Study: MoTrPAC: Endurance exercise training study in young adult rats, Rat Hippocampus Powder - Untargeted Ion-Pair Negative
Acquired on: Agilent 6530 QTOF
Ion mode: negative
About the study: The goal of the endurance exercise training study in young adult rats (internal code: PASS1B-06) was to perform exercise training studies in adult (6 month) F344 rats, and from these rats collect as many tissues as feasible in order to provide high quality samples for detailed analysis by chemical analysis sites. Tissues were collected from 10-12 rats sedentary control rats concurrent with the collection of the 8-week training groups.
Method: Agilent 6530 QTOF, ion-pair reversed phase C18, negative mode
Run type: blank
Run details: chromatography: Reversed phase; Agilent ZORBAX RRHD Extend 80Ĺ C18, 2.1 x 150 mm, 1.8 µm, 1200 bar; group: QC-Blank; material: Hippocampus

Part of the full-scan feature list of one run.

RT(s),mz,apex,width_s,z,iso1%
378,614.923,1.1e3,7,-,-
378,788.941,1.0e3,8,-,-
378,400.981,9.7e2,9,-,-
378,532.923,8.1e2,6,-,-
378,550.884,7.5e2,7,-,-
379,511.017,2.1e3,11,-,-
379,606.972,1.1e3,15,-,-
379,612.904,1.1e3,6,-,-
379,662.920,7.8e2,10,-,-
380,571.957,1.5e3,10,-,-
380,447.968,1.1e3,9,-,-
380,481.988,8.0e2,19,-,-
381,374.016,2.0e3,10,-,-
381,529.053,2.0e3,7,-,-
381,535.989,1.8e3,9,-,-
381,250.023,1.7e3,8,-,-
381,462.032,1.5e3,5,-,-
381,420.047,1.4e3,10,-,-
381,575.031,1.1e3,8,-,-
381,498.010,1.0e3,7,-,-
381,659.975,9.0e2,6,-,-
381,630.971,8.9e2,8,-,-
382,496.032,2.1e3,9,-,-
382,628.115,2.0e3,4,-,-
382,631.064,2.0e3,4,-,-
382,407.037,1.9e3,6,-,-
382,595.095,1.9e3,4,-,-
382,455.981,1.8e3,9,-,-
382,115.921,1.8e3,15,-,-
382,662.008,1.5e3,11,-,-
382,371.064,1.2e3,6,-,-
382,207.976,1.2e3,9,-,-
382,680.047,1.2e3,5,-,-
382,362.905,1.1e3,5,-,-
382,376.244,1.1e3,4,-,-
382,420.967,1.1e3,7,-,-
382,289.978,9.6e2,7,-,-
382,684.950,7.0e2,7,-,-
383,562.073,2.0e3,6,-,-
383,1013.037,2.0e3,5,-,-
383,555.078,2.0e3,5,-,-
383,426.985,1.9e3,7,-,-
383,608.047,1.8e3,5,-,-
383,637.082,1.8e3,5,-,-
383,519.109,1.6e3,4,-,-
383,332.027,1.6e3,8,-,-
383,344.981,1.5e3,6,-,-
383,569.010,1.5e3,6,-,-
383,461.999,1.3e3,4,-,-
383,412.338,1.3e3,4,-,-
383,473.073,1.2e3,6,-,-
383,542.009,1.2e3,5,-,-
383,686.062,1.2e3,5,-,-
383,380.034,1.1e3,6,-,-
383,535.071,1.0e3,4,-,-
383,550.982,9.5e2,5,-,-
383,149.994,9.0e2,5,-,-
383,413.050,8.2e2,5,-,-
383,657.030,6.9e2,5,-,-
383,346.979,6.8e2,5,-,-
384,598.046,1.6e3,4,-,-
384,322.999,1.4e3,5,-,-
384,559.975,9.4e2,5,-,-
384,441.033,8.3e2,6,-,-
385,614.007,1.9e3,11,-,-
385,544.036,1.4e3,10,-,-
385,502.050,1.2e3,10,-,-
385,408.013,1.1e3,6,-,-
385,529.970,1.1e3,7,-,-
385,128.950,9.0e2,13,-,-
385,622.027,8.4e2,4,-,-
385,373.976,8.0e2,8,-,-
385,338.044,7.9e2,8,-,-
386,368.153,2.0e3,9,-,-
386,620.024,2.0e3,11,-,-
386,502.970,1.7e3,8,-,-
386,580.008,1.6e3,11,-,-
386,508.987,1.3e3,7,-,-
386,371.983,1.3e3,12,-,-
386,655.989,1.2e3,12,-,-
386,577.971,1.0e3,13,-,-
386,450.000,9.9e2,9,-,-
386,497.032,8.3e2,6,-,-
386,744.016,7.9e2,7,-,-
387,489.955,1.3e3,11,-,-
387,400.977,1.2e3,14,-,-
387,694.901,9.1e2,12,1,71
388,334.977,1.2e3,8,-,-
388,788.952,9.1e2,9,-,-
388,660.926,8.9e2,8,-,-
388,526.968,8.6e2,10,-,-
388,737.997,8.3e2,7,-,-
389,176.988,1.4e3,6,-,-
389,490.156,9.6e2,26,-,-
389,652.915,9.5e2,6,-,-
389,456.939,8.2e2,6,-,-
389,502.893,7.5e2,8,-,-
389,629.996,7.4e2,8,-,-
390,581.990,1.0e3,8,-,-
390,740.924,8.0e2,10,-,-
390,623.978,7.2e2,9,-,-
390,541.973,6.8e2,7,-,-
390,514.116,6.7e2,11,-,-
391,582.960,2.0e3,52,-,-
391,436.947,1.5e3,8,-,-
391,599.959,1.4e3,12,-,-
391,558.954,1.3e3,9,-,-
391,458.967,1.3e3,11,-,-
391,560.935,1.1e3,8,-,-
391,752.978,1.0e3,12,-,-
391,499.987,1.0e3,17,-,-
391,510.937,9.3e2,11,-,-
391,532.920,8.8e2,8,-,-
391,435.962,7.1e2,10,-,-
392,640.945,1.9e3,15,-,-
392,131.945,1.7e3,25,-,-
392,574.955,1.6e3,40,-,-
392,442.968,1.3e3,49,-,-
392,576.925,1.3e3,8,-,-
392,564.973,1.3e3,14,-,-
392,540.929,1.1e3,9,-,-
392,666.945,1.1e3,10,-,-
392,476.958,9.4e2,6,-,-
392,382.013,9.3e2,12,-,-
392,464.016,9.2e2,25,-,-
392,870.950,8.0e2,8,-,-
392,681.958,7.7e2,8,-,-
392,486.971,7.3e2,13,-,-
392,824.927,7.0e2,4,-,-
393,582.953,1.8e3,11,-,-
393,706.951,1.7e3,8,-,-
393,742.916,1.2e3,6,-,-
393,462.126,1.2e3,29,-,-
393,536.917,1.0e3,11,-,-
393,498.930,8.5e2,6,-,-
393,804.955,8.3e2,9,-,-
393,408.981,8.1e2,10,-,-
393,840.918,6.7e2,9,-,-
394,642.943,1.5e3,20,-,-
394,716.929,1.5e3,13,-,-
394,588.976,1.2e3,29,-,-
394,782.930,1.0e3,8,-,-
394,684.948,8.5e2,7,-,-
394,572.985,8.5e2,6,-,-
394,818.888,7.0e2,10,-,-
394,778.886,6.7e2,11,-,-
395,746.961,1.4e3,5,-,-
395,656.956,1.1e3,12,-,-
395,650.944,9.5e2,9,-,-
395,523.975,7.5e2,8,-,-
395,776.883,7.5e2,6,-,-
395,766.930,7.3e2,8,-,-
396,631.001,1.2e3,7,-,-
397,451.031,1.5e3,9,-,-
397,466.994,1.4e3,10,-,-
397,445.010,1.3e3,10,-,-
397,566.971,1.1e3,31,-,-
397,442.963,9.5e2,8,-,-
397,531.089,9.4e2,7,-,-
397,806.936,7.8e2,11,-,-
398,533.033,2.1e3,5,-,-
398,369.026,1.0e3,10,-,-
398,512.930,9.4e2,5,-,-
398,660.913,9.2e2,4,-,-
398,957.967,9.2e2,17,-,-
398,609.011,8.8e2,16,-,-
398,477.143,7.2e2,24,-,-
398,1062.021,7.0e2,37,-,-
399,287.079,1.8e3,6,-,-
399,527.013,1.8e3,8,-,-
399,369.082,1.5e3,7,-,-
399,645.045,1.5e3,9,-,-
399,485.020,1.5e3,7,-,-
399,164.889,1.2e3,10,-,-
399,674.953,1.1e3,10,-,-
399,703.034,8.6e2,8,-,-
399,551.031,7.7e2,11,-,-
400,487.056,1.3e3,8,-,-
400,555.016,8.7e2,7,-,-
400,597.092,7.0e2,8,-,-
401,627.043,1.9e3,8,1,43
401,533.088,1.6e3,9,-,-
401,116.972,1.3e3,16,-,-
401,391.065,1.1e3,7,-,-
401,626.928,1.0e3,17,-,-
401,309.063,9.8e2,5,-,-
401,733.066,9.3e2,9,-,-
401,465.035,9.2e2,7,-,-
401,696.926,9.0e2,11,-,-
401,860.883,8.9e2,14,-,-
401,514.121,8.6e2,18,-,-
401,864.934,7.9e2,20,-,-
402,722.953,1.9e3,21,-,-
402,347.012,1.8e3,25,-,-
402,524.967,1.7e3,5,-,-
402,305.023,1.4e3,19,-,-
402,526.963,1.4e3,20,-,-
402,584.977,9.9e2,12,-,-
402,846.944,7.9e2,8,-,-
402,310.202,7.8e2,11,-,-
